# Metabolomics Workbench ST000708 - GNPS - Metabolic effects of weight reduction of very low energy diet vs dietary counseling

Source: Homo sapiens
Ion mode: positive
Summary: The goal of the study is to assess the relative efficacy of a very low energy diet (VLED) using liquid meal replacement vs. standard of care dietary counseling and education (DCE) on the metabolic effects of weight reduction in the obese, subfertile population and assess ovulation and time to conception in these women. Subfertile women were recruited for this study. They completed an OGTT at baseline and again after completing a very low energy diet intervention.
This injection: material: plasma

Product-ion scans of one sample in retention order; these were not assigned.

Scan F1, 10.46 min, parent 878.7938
878.795 (999), 605.526 (111), 604.525 (107), 603.522 (94), 581.530 (65), 580.521 (117), 579.518 (168), 578.507 (177), 577.507 (111), 576.503 (47)

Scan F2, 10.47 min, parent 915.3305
915.328 (999), 912.409 (18), 614.893 (30), 613.889 (195), 612.883 (469), 611.877 (660), 610.870 (649), 609.863 (86)

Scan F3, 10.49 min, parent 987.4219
987.422 (999), 905.749 (123), 102.127 (6), 89.117 (6), 88.113 (142)

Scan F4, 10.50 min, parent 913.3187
913.318 (999), 905.754 (21), 613.884 (33), 612.878 (104), 611.876 (161), 610.870 (220), 609.863 (296), 608.857 (252), 607.854 (24), 591.529 (8)

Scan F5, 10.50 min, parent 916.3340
916.338 (999), 614.892 (27), 613.891 (205), 612.885 (488), 611.878 (533), 610.871 (62)

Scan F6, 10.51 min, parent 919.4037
615.896 (83), 614.893 (999), 613.890 (579), 612.886 (49)

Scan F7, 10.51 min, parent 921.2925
921.301 (999), 918.386 (6), 616.898 (110), 615.900 (130), 614.892 (92), 613.888 (36)

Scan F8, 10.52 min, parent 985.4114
985.405 (999), 602.524 (9), 103.131 (20), 102.129 (202), 100.109 (12), 89.115 (18), 88.113 (105)

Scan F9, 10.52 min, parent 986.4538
983.260 (84), 603.550 (44), 103.132 (163), 102.128 (507), 88.113 (999)

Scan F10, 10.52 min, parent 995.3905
995.380 (999), 935.721 (104), 913.741 (241), 893.761 (136), 369.129 (66), 221.084 (118), 102.126 (46), 100.115 (159), 88.112 (344)

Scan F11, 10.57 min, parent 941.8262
941.826 (999), 938.819 (41), 924.800 (54), 881.748 (35), 859.773 (31), 856.741 (722), 653.537 (22), 642.572 (20), 594.545 (27), 589.514 (29)

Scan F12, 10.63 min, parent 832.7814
815.736 (103), 815.708 (103), 587.553 (188), 575.505 (333), 573.479 (356), 561.519 (261), 559.507 (999), 537.521 (635), 535.505 (331), 533.482 (116)

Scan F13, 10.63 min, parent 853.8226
608.555 (62), 607.559 (63), 580.526 (832), 579.523 (999), 578.519 (496), 577.517 (97), 554.509 (442), 553.508 (576), 552.502 (384), 551.495 (190)

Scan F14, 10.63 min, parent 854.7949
854.793 (999), 581.528 (174), 580.524 (275), 579.525 (150), 578.523 (74), 555.514 (74), 554.512 (131), 553.506 (116), 552.501 (56), 551.492 (48)

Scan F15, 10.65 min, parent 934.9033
917.785 (167), 652.503 (108), 651.509 (96), 650.532 (168), 629.548 (83), 587.541 (131), 561.517 (123), 102.128 (999), 88.114 (283), 74.099 (82)

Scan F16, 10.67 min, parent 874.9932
871.975 (37), 857.755 (183), 603.536 (84), 601.515 (900), 592.535 (48), 579.536 (72), 577.514 (864), 575.500 (999), 573.482 (53), 265.250 (31)

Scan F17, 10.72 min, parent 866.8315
607.552 (286), 593.540 (994), 592.536 (793), 591.530 (228), 579.524 (852), 578.520 (756), 567.524 (999), 566.522 (917), 565.512 (611), 564.505 (348)

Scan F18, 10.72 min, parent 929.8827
912.806 (647), 632.567 (565), 631.564 (248), 630.551 (999), 629.549 (498), 628.536 (628), 627.532 (269), 606.551 (395), 604.535 (316), 602.521 (393)

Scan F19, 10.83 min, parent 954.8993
937.817 (586), 681.581 (65), 655.563 (406), 653.547 (999), 633.579 (110), 607.563 (360), 605.546 (511), 341.303 (58), 315.267 (72), 313.252 (61)

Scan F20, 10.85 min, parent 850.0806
832.784 (315), 590.560 (459), 576.510 (999), 575.525 (623), 575.493 (262), 564.542 (294), 552.538 (284), 552.514 (340), 551.495 (346), 550.529 (405)

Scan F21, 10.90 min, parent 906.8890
889.806 (53), 633.575 (73), 609.570 (200), 608.566 (180), 607.554 (828), 606.549 (653), 605.539 (999), 604.534 (755), 603.531 (220), 577.511 (75)

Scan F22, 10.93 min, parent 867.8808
865.049 (46), 582.478 (54), 582.300 (53), 582.116 (75), 581.926 (61), 580.533 (999), 579.530 (902), 578.689 (42), 566.519 (36), 253.252 (52)

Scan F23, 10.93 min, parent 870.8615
583.544 (625), 582.541 (999), 581.538 (762), 580.534 (340), 579.530 (57)

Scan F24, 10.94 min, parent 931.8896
914.823 (390), 634.584 (619), 633.579 (314), 632.563 (884), 631.562 (441), 630.549 (999), 629.548 (412), 608.565 (296), 604.535 (390), 602.520 (535)

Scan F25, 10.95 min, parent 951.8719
891.732 (34), 869.777 (27), 580.540 (26), 579.523 (27), 103.131 (126), 102.128 (999), 100.111 (31), 60.083 (25)

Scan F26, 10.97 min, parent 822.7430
579.532 (170), 577.517 (368), 566.546 (28), 565.518 (999), 551.501 (900), 549.487 (636), 537.487 (277), 523.470 (425), 521.456 (34), 240.267 (35)

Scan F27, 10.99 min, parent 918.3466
918.348 (999), 619.563 (56), 617.547 (38), 614.894 (87), 613.890 (781), 612.883 (86), 605.548 (28), 603.532 (23)

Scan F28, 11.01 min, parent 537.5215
537.519 (999), 282.265 (30), 281.298 (21), 113.138 (12), 99.115 (19), 85.103 (21), 71.089 (6), 57.075 (13), 57.067 (7)

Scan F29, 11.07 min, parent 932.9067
915.834 (67), 659.596 (224), 635.596 (62), 633.579 (999), 631.564 (566), 607.561 (41), 605.548 (465), 603.532 (432), 577.517 (183), 551.502 (27)

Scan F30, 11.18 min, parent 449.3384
449.335 (999), 366.166 (37), 348.333 (18), 244.892 (15), 102.126 (39), 59.063 (330)

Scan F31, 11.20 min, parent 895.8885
622.583 (60), 621.582 (28), 608.567 (999), 607.564 (482), 594.552 (110), 593.550 (54), 580.537 (492), 579.534 (286)

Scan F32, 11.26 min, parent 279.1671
219.091 (194), 219.056 (147), 205.084 (32), 201.045 (241), 173.056 (29), 159.033 (831), 158.997 (321), 149.022 (553), 98.976 (999), 54.990 (41)

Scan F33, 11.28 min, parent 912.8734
912.870 (999), 830.731 (48), 638.607 (100), 637.588 (65), 611.578 (191), 610.579 (290), 609.568 (210), 608.565 (74), 583.543 (39), 581.542 (47)

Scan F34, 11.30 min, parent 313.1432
269.030 (222), 205.087 (369), 187.031 (101), 149.045 (90), 149.022 (999), 121.030 (108), 105.031 (61), 104.994 (50), 91.056 (928), 65.039 (89)

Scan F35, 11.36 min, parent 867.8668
580.536 (999), 579.533 (523)

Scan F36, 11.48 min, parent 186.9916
186.995 (570), 169.964 (540), 145.096 (108), 127.955 (412), 110.951 (26), 105.026 (31), 104.993 (999), 85.949 (67), 81.071 (29), 67.935 (55)

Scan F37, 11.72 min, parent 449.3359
449.338 (999), 102.128 (13), 59.063 (464)

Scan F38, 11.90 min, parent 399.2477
399.249 (654), 381.315 (153), 362.907 (51), 339.153 (66), 338.967 (999), 299.159 (202), 279.055 (52), 256.961 (298), 234.899 (65), 199.072 (136)

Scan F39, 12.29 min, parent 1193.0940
1193.094 (999), 905.813 (578), 579.534 (267)

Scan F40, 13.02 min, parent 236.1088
236.112 (799), 219.119 (51), 201.112 (49), 194.129 (50), 180.110 (55), 176.019 (46), 159.064 (999), 158.012 (185), 113.060 (78), 98.975 (93)

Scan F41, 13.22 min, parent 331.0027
331.002 (854), 314.147 (349), 254.993 (210), 252.995 (397), 176.988 (423), 174.992 (239), 150.026 (189), 149.024 (144), 98.985 (999), 91.055 (147)

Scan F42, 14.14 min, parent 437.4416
437.438 (902), 420.313 (207), 392.285 (277), 377.239 (204), 377.198 (287), 317.024 (83), 256.963 (373), 150.024 (81), 149.023 (247), 88.113 (999)

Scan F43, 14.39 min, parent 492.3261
492.324 (29), 475.293 (111), 419.231 (53), 363.170 (80), 307.107 (36), 251.046 (25), 102.128 (999), 60.083 (24)

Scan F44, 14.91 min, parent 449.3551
367.158 (36), 350.346 (25), 59.063 (999)

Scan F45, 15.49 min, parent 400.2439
400.249 (551), 383.276 (107), 382.318 (93), 339.972 (373), 338.966 (88), 271.152 (90), 257.970 (44), 256.966 (40), 235.941 (35), 88.113 (999)

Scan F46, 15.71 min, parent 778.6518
778.654 (839), 761.619 (94), 760.653 (43), 743.616 (999), 731.583 (57), 725.611 (116), 489.323 (40), 473.328 (312), 461.290 (54), 221.046 (204)

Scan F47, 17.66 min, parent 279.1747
219.089 (143), 219.054 (200), 219.016 (22), 205.085 (24), 201.046 (110), 159.032 (675), 158.995 (272), 149.023 (256), 98.976 (999), 54.988 (27)

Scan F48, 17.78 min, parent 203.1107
203.111 (247), 161.966 (37), 161.091 (43), 143.054 (793), 143.018 (172), 142.978 (44), 102.091 (72), 101.950 (111), 101.009 (723), 82.999 (999)

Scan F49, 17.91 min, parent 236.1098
218.075 (43), 194.125 (49), 194.090 (79), 180.106 (71), 179.098 (68), 177.061 (55), 159.066 (999), 158.011 (59), 113.060 (102), 86.099 (43)

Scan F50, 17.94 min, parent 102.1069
74.098 (21), 60.084 (109), 60.047 (999), 58.068 (24)

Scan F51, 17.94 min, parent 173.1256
173.125 (444), 131.081 (754), 113.949 (103), 112.925 (999), 89.037 (394), 60.045 (37)

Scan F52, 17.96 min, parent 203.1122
203.111 (245), 186.119 (90), 143.055 (961), 143.019 (243), 111.005 (83), 102.092 (102), 101.008 (679), 84.007 (60), 82.999 (999), 60.051 (60)

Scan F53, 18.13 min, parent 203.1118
203.112 (294), 161.970 (43), 143.054 (929), 143.018 (262), 111.005 (42), 102.093 (99), 101.973 (71), 101.950 (131), 101.008 (662), 82.998 (999)

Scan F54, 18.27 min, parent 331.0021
331.000 (994), 314.148 (457), 254.997 (276), 252.995 (347), 176.987 (307), 174.991 (217), 150.028 (197), 149.024 (233), 98.985 (999), 91.055 (150)

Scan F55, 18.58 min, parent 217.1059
217.106 (209), 214.961 (40), 174.939 (46), 158.013 (117), 157.015 (403), 156.980 (34), 114.920 (202), 98.976 (999), 71.954 (39), 54.989 (95)

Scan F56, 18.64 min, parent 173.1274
173.125 (438), 156.077 (208), 155.086 (166), 154.979 (197), 154.947 (83), 154.933 (590), 131.079 (390), 113.949 (577), 112.922 (999), 89.036 (408)
